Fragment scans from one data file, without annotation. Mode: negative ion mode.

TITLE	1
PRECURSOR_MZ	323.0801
mz 117.037 intens 95
mz 119.051 intens 85
mz 120.061 intens 23
mz 136.168 intens 22
mz 145.025 intens 100
mz 160.066 intens 19
mz 161.078 intens 18
mz 163.049 intens 26
mz 171.053 intens 20
mz 175.877 intens 17
$$$$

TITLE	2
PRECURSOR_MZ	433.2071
mz 119.049 intens 21
mz 127.076 intens 14
mz 145.034 intens 100
mz 146.040 intens 16
mz 151.001 intens 12
mz 160.021 intens 15
mz 163.051 intens 16
mz 185.025 intens 19
mz 239.072 intens 10
mz 423.865 intens 13
$$$$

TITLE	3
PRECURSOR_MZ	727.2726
mz 119.051 intens 21
mz 129.020 intens 25
mz 145.031 intens 9
mz 161.064 intens 7
mz 163.043 intens 32
mz 177.041 intens 13
mz 195.051 intens 100
mz 205.054 intens 11
mz 227.034 intens 7
mz 341.089 intens 15
$$$$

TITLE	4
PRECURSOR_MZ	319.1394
mz 101.027 intens 76
mz 145.025 intens 31
mz 155.068 intens 91
mz 162.060 intens 38
mz 257.065 intens 44
mz 276.785 intens 100
$$$$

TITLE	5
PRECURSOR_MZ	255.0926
mz 169.065 intens 100
mz 197.063 intens 82
mz 210.243 intens 37
$$$$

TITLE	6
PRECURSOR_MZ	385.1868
mz 121.029 intens 53
mz 134.046 intens 19
mz 135.054 intens 14
mz 149.028 intens 100
mz 153.098 intens 7
mz 163.042 intens 12
mz 164.045 intens 18
mz 165.020 intens 7
mz 193.022 intens 42
mz 223.066 intens 9
$$$$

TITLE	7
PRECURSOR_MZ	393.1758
mz 117.038 intens 17
mz 119.049 intens 41
mz 133.028 intens 24
mz 134.034 intens 51
mz 135.044 intens 100
mz 145.033 intens 26
mz 147.045 intens 23
mz 158.028 intens 17
mz 161.027 intens 36
mz 179.035 intens 19
$$$$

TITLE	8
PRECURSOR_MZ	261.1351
mz 117.035 intens 100
mz 145.030 intens 74
$$$$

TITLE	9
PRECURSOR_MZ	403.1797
mz 137.030 intens 45
mz 150.042 intens 55
mz 161.063 intens 100
mz 176.040 intens 44
mz 216.132 intens 43
mz 228.068 intens 43
mz 244.052 intens 50
mz 256.055 intens 84
mz 267.080 intens 39
mz 329.880 intens 47
$$$$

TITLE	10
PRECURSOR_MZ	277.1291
mz 160.049 intens 88
mz 172.116 intens 100
$$$$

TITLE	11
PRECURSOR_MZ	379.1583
mz 101.023 intens 71
mz 102.026 intens 38
mz 125.029 intens 100
mz 133.064 intens 48
mz 135.051 intens 37
mz 145.034 intens 89
mz 146.036 intens 42
mz 185.044 intens 62
mz 227.056 intens 52
mz 269.053 intens 61
$$$$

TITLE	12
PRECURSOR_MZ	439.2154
mz 119.051 intens 46
mz 129.029 intens 18
mz 133.068 intens 12
mz 134.041 intens 100
mz 145.032 intens 26
mz 149.112 intens 13
mz 160.016 intens 19
mz 170.100 intens 11
mz 194.083 intens 12
mz 222.128 intens 12
$$$$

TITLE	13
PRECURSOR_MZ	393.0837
mz 117.035 intens 33
mz 132.019 intens 33
mz 133.030 intens 34
mz 134.055 intens 76
mz 148.100 intens 31
mz 149.064 intens 27
mz 160.014 intens 76
mz 174.029 intens 100
mz 176.056 intens 43
mz 206.047 intens 37
$$$$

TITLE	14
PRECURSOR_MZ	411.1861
mz 117.023 intens 61
mz 119.055 intens 100
mz 131.051 intens 40
mz 134.040 intens 52
mz 144.042 intens 28
mz 146.035 intens 28
mz 163.050 intens 42
mz 167.036 intens 30
mz 189.020 intens 47
mz 195.071 intens 29
$$$$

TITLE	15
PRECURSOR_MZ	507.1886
mz 119.051 intens 32
mz 125.024 intens 31
mz 145.045 intens 42
mz 149.054 intens 75
mz 166.098 intens 38
mz 171.115 intens 100
mz 211.101 intens 43
mz 252.105 intens 35
mz 255.102 intens 28
mz 373.124 intens 28
$$$$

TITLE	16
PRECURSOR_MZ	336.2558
mz 119.063 intens 24
mz 183.018 intens 100
mz 197.038 intens 17
$$$$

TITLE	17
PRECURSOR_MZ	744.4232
mz 116.929 intens 5
mz 152.999 intens 33
mz 253.224 intens 7
mz 255.233 intens 85
mz 277.217 intens 18
mz 279.233 intens 79
mz 281.248 intens 100
mz 293.186 intens 5
mz 327.236 intens 9
mz 509.282 intens 4
$$$$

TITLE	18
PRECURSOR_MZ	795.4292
mz 112.983 intens 45
mz 116.928 intens 100
mz 152.991 intens 35
mz 225.015 intens 22
mz 255.242 intens 68
mz 277.234 intens 36
mz 279.232 intens 56
mz 281.248 intens 26
mz 283.263 intens 45
mz 293.212 intens 15
$$$$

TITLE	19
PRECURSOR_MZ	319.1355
mz 159.002 intens 100
mz 212.061 intens 94
$$$$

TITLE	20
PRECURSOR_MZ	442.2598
mz 114.057 intens 100
mz 115.118 intens 4
mz 180.070 intens 5
mz 205.125 intens 6
mz 213.156 intens 6
mz 294.995 intens 10
$$$$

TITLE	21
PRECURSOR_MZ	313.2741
mz 120.133 intens 52
mz 129.849 intens 47
mz 158.039 intens 60
mz 185.025 intens 55
mz 197.125 intens 100
mz 221.101 intens 55
mz 265.264 intens 45
mz 273.873 intens 73
mz 295.986 intens 48
$$$$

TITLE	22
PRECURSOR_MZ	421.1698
mz 101.023 intens 32
mz 108.030 intens 25
mz 113.023 intens 34
mz 119.049 intens 49
mz 125.029 intens 100
mz 127.081 intens 47
mz 134.036 intens 35
mz 145.036 intens 31
mz 149.033 intens 25
mz 161.061 intens 28
$$$$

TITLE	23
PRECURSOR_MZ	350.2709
mz 135.014 intens 100
mz 238.121 intens 23
mz 239.080 intens 38
$$$$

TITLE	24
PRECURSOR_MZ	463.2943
mz 116.050 intens 100
mz 142.065 intens 44
mz 153.002 intens 41
mz 159.095 intens 23
mz 160.093 intens 28
mz 203.081 intens 34
mz 253.232 intens 34
mz 255.239 intens 90
mz 271.030 intens 26
mz 300.034 intens 51
$$$$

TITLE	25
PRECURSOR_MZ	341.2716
mz 185.013 intens 100
$$$$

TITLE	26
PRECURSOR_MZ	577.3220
mz 121.032 intens 45
mz 135.052 intens 21
mz 138.040 intens 10
mz 149.025 intens 19
mz 152.997 intens 23
mz 175.038 intens 14
mz 255.230 intens 30
mz 271.065 intens 70
mz 286.091 intens 37
mz 301.108 intens 100
$$$$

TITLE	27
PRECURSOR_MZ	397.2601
mz 279.226 intens 100
$$$$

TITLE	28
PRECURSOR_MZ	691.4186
mz 125.101 intens 9
mz 152.987 intens 19
mz 183.136 intens 9
mz 205.208 intens 13
mz 227.030 intens 12
mz 235.815 intens 14
mz 255.241 intens 34
mz 277.217 intens 100
mz 279.235 intens 64
mz 495.003 intens 9
$$$$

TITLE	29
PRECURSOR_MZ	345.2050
mz 127.077 intens 100
mz 152.398 intens 71
mz 317.266 intens 52
$$$$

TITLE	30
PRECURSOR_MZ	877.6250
mz 255.241 intens 2
mz 277.217 intens 100
mz 512.169 intens 27
mz 599.214 intens 13
$$$$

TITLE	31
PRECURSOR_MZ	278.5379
mz 183.013 intens 41
mz 267.087 intens 100
$$$$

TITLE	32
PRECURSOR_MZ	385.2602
mz 149.048 intens 100
mz 174.963 intens 50
mz 186.954 intens 28
mz 266.701 intens 52
mz 286.096 intens 22
mz 317.681 intens 39
mz 317.843 intens 30
mz 339.876 intens 33
mz 367.107 intens 31
mz 379.012 intens 33
$$$$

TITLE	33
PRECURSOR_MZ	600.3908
mz 119.053 intens 84
mz 163.041 intens 93
mz 171.104 intens 20
mz 211.136 intens 11
mz 275.209 intens 14
mz 277.221 intens 100
mz 281.248 intens 12
mz 291.194 intens 20
mz 293.221 intens 17
mz 473.197 intens 31
$$$$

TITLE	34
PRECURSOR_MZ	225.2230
mz 131.006 intens 100
$$$$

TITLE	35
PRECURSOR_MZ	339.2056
mz 119.052 intens 24
mz 130.083 intens 8
mz 183.011 intens 100
mz 185.008 intens 4
mz 197.192 intens 3
mz 221.188 intens 4
mz 223.206 intens 3
mz 225.037 intens 3
mz 225.222 intens 28
mz 239.079 intens 4
$$$$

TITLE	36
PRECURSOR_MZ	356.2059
mz 223.201 intens 26
mz 225.215 intens 100
$$$$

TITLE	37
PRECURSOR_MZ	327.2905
mz 119.057 intens 100
mz 184.023 intens 60
$$$$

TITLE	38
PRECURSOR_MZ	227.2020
mz 115.596 intens 51
mz 184.562 intens 32
mz 193.683 intens 100
mz 194.388 intens 38
$$$$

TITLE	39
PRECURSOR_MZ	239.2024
mz 183.053 intens 100
$$$$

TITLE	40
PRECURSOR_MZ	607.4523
mz 152.999 intens 17
mz 171.111 intens 14
mz 197.116 intens 10
mz 225.161 intens 20
mz 255.232 intens 41
mz 277.240 intens 44
mz 283.265 intens 100
mz 295.221 intens 33
mz 546.398 intens 12
mz 564.409 intens 15
$$$$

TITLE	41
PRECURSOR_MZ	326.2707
mz 116.934 intens 15
mz 119.051 intens 5
mz 183.016 intens 100
mz 185.037 intens 3
mz 197.027 intens 7
mz 211.035 intens 2
mz 213.029 intens 3
mz 226.071 intens 5
$$$$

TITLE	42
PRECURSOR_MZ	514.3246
mz 430.225 intens 16
mz 444.195 intens 87
mz 457.202 intens 45
mz 459.212 intens 55
mz 471.223 intens 37
mz 472.215 intens 24
mz 482.207 intens 39
mz 485.198 intens 38
mz 499.220 intens 100
mz 500.221 intens 49
$$$$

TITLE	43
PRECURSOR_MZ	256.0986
mz 168.055 intens 96
mz 171.075 intens 100
mz 198.058 intens 90
mz 211.079 intens 52
$$$$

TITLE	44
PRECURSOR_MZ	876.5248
mz 255.241 intens 2
mz 277.217 intens 100
mz 512.169 intens 27
mz 599.214 intens 13
$$$$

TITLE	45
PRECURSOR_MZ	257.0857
mz 121.031 intens 100
mz 141.114 intens 97
$$$$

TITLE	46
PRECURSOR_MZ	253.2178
mz 180.329 intens 38
mz 228.674 intens 100
$$$$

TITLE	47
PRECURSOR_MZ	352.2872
mz 116.072 intens 100
mz 243.712 intens 15
$$$$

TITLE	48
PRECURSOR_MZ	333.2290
mz 117.037 intens 19
mz 118.960 intens 11
mz 161.003 intens 28
mz 175.026 intens 11
mz 191.055 intens 5
mz 217.070 intens 48
mz 219.093 intens 13
mz 233.105 intens 40
mz 259.136 intens 19
mz 275.156 intens 100
$$$$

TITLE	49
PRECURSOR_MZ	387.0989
mz 121.031 intens 41
mz 137.029 intens 100
mz 149.027 intens 41
mz 162.060 intens 60
mz 191.109 intens 56
mz 240.058 intens 58
mz 254.084 intens 26
$$$$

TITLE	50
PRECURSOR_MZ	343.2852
mz 152.063 intens 17
mz 172.082 intens 17
mz 204.025 intens 11
mz 219.080 intens 11
mz 252.259 intens 26
mz 253.264 intens 26
mz 255.231 intens 100
mz 279.237 intens 12
mz 299.082 intens 13
mz 307.164 intens 16
$$$$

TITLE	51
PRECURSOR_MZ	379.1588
mz 100.936 intens 12
mz 116.929 intens 100
mz 275.171 intens 2
$$$$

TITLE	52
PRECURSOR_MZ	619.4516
mz 350.238 intens 14
mz 392.259 intens 4
mz 416.161 intens 2
mz 444.176 intens 2
mz 459.185 intens 100
mz 473.203 intens 18
mz 485.173 intens 3
mz 503.179 intens 4
mz 518.196 intens 20
mz 543.206 intens 3
$$$$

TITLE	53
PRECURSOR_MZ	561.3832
mz 153.000 intens 15
mz 339.327 intens 18
mz 405.206 intens 16
mz 419.227 intens 100
mz 432.194 intens 21
mz 447.228 intens 19
mz 461.233 intens 20
mz 476.185 intens 91
mz 490.209 intens 27
mz 491.196 intens 61
$$$$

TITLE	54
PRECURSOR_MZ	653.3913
mz 118.049 intens 4
mz 125.028 intens 15
mz 152.997 intens 5
mz 178.889 intens 11
mz 191.151 intens 4
mz 238.160 intens 4
mz 255.232 intens 7
mz 277.215 intens 100
mz 281.258 intens 5
mz 375.191 intens 7
$$$$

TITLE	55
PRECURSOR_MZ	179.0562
mz 109.031 intens 21
mz 121.091 intens 100
mz 139.020 intens 47
mz 140.899 intens 21
mz 149.043 intens 71
mz 150.855 intens 96
mz 171.070 intens 46
mz 174.934 intens 45
$$$$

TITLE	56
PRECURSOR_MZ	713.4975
mz 222.040 intens 100
mz 241.102 intens 79
mz 243.081 intens 43
mz 255.244 intens 38
mz 257.096 intens 79
mz 269.095 intens 69
mz 271.112 intens 66
mz 302.084 intens 42
mz 303.099 intens 55
mz 391.124 intens 44
$$$$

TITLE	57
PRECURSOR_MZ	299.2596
mz 133.043 intens 100
$$$$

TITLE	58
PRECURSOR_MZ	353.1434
mz 100.936 intens 3
mz 116.929 intens 100
$$$$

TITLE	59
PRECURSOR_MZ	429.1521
mz 116.052 intens 100
mz 129.061 intens 8
mz 130.051 intens 43
mz 134.036 intens 5
mz 142.068 intens 55
mz 157.079 intens 10
mz 159.097 intens 16
mz 203.079 intens 53
mz 225.070 intens 20
mz 268.036 intens 6
$$$$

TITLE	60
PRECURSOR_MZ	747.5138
mz 116.929 intens 100
mz 152.992 intens 4
mz 182.978 intens 8
mz 226.969 intens 14
mz 243.984 intens 6
mz 255.233 intens 20
mz 277.221 intens 6
mz 279.233 intens 17
mz 281.246 intens 6
mz 311.298 intens 5
$$$$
